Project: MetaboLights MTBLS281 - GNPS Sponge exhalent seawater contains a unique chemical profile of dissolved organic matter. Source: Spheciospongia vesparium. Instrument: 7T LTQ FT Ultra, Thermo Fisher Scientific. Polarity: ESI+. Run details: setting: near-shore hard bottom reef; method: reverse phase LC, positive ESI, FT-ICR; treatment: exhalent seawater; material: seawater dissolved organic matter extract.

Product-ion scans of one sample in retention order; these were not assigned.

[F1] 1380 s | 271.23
-----
157.030 44
201.053 42
211.271 55
215.089 64
217.153 86
229.247 50
235.263 344
243.297 117
253.069 999
254.008 66
-----

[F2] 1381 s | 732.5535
-----
441.397 288
468.245 363
688.027 281
688.582 695
696.307 464
697.422 590
703.902 497
714.064 999
714.587 586
715.251 356
-----

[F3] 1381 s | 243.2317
-----
183.073 83
207.025 58
211.072 403
215.198 48
225.133 999
229.089 49
-----

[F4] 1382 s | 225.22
-----
83.014 130
95.046 176
97.043 144
109.026 209
110.979 120
123.007 201
137.029 182
151.008 165
189.117 154
207.080 999
-----

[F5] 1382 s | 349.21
-----
221.058 95
289.181 66
295.188 117
303.106 85
313.026 244
330.355 54
331.103 999
-----

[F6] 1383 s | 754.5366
-----
571.436 237
627.328 41
695.334 999
736.160 176
737.083 131
-----

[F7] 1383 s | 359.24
-----
288.216 46
295.131 44
298.266 57
313.205 92
314.155 56
315.305 77
323.329 46
341.067 548
342.175 73
359.236 999
-----

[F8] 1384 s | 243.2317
-----
183.960 136
202.117 109
212.197 270
216.065 70
226.089 999
227.185 144
-----

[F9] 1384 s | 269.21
-----
90.943 128
104.924 139
149.031 837
163.067 334
177.021 204
187.054 339
215.235 130
223.192 141
233.094 212
251.094 999
-----

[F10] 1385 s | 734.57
-----
476.836 223
540.158 172
559.001 332
690.382 793
691.251 464
698.087 208
716.239 999
716.828 363
717.344 304
718.078 255
-----

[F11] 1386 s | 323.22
-----
221.009 70
277.070 64
287.032 45
305.187 999
306.063 95
-----

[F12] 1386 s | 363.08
-----
217.064 169
230.170 277
235.094 48
303.234 60
305.103 76
317.139 48
319.122 45
327.128 74
344.221 212
344.932 999
-----

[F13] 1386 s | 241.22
-----
80.899 165
94.964 189
109.129 186
123.022 269
135.030 170
149.087 264
205.175 383
213.086 170
223.122 999
224.065 147
-----

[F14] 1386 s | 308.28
-----
178.902 87
248.231 133
250.178 89
262.180 84
263.064 146
266.222 117
272.172 71
276.181 67
290.093 798
291.134 999
-----

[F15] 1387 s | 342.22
-----
175.000 149
285.188 82
286.141 162
288.190 244
324.213 999
-----

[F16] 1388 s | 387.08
-----
147.037 200
259.133 856
260.314 135
327.214 154
329.208 141
341.212 196
343.154 158
351.225 287
368.188 221
369.211 999
-----

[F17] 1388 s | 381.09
-----
248.082 146
309.034 149
323.120 103
325.059 95
334.949 88
345.361 149
353.114 78
362.205 193
363.020 999
364.240 108
-----

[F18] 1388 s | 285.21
-----
197.148 65
221.140 50
227.038 50
243.044 100
249.082 168
253.069 57
257.173 85
267.123 999
268.201 98
-----

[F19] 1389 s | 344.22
-----
175.125 177
213.016 45
288.221 248
289.208 81
325.196 273
326.228 999
-----

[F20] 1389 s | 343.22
-----
175.070 165
176.133 81
211.171 59
288.148 246
289.255 284
324.258 945
325.171 999
-----

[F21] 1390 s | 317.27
-----
235.209 134
243.161 96
257.128 47
261.083 45
271.160 152
275.092 42
281.281 77
285.128 99
299.154 999
300.206 56
-----

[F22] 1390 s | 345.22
-----
175.107 136
176.063 61
213.067 59
217.093 44
288.236 210
289.186 156
326.144 999
327.142 803
-----

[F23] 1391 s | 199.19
-----
80.889 185
82.877 199
97.080 229
98.089 239
108.001 202
111.129 151
153.046 204
157.061 366
171.067 312
181.072 999
-----

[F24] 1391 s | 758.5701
-----
315.008 262
339.240 208
677.071 196
679.090 264
686.411 217
712.544 236
714.263 678
739.973 319
740.554 999
741.395 414
-----

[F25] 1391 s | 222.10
-----
88.065 100
129.878 150
148.085 486
163.048 116
165.131 97
176.092 150
178.100 99
180.015 131
203.044 218
204.015 999
-----

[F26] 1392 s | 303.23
-----
217.096 102
243.266 123
257.227 165
259.200 126
261.042 103
267.138 121
271.150 88
275.185 137
285.111 999
286.121 157
-----

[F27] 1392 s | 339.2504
-----
279.092 53
283.171 53
285.295 69
293.258 73
294.154 71
303.168 200
309.058 57
321.144 999
322.174 121
324.154 89
-----

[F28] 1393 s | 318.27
-----
220.090 78
223.062 64
254.244 55
258.076 63
272.202 80
282.144 88
286.187 51
291.058 45
300.091 999
301.112 128
-----

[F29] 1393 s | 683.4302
-----
273.231 225
331.275 287
349.361 272
391.135 194
419.060 203
626.980 262
640.125 213
664.886 870
665.438 514
666.315 999
-----

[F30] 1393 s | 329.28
-----
114.061 210
129.955 710
156.029 372
269.005 181
284.198 115
285.215 145
287.114 253
293.171 113
311.091 999
312.218 240
-----
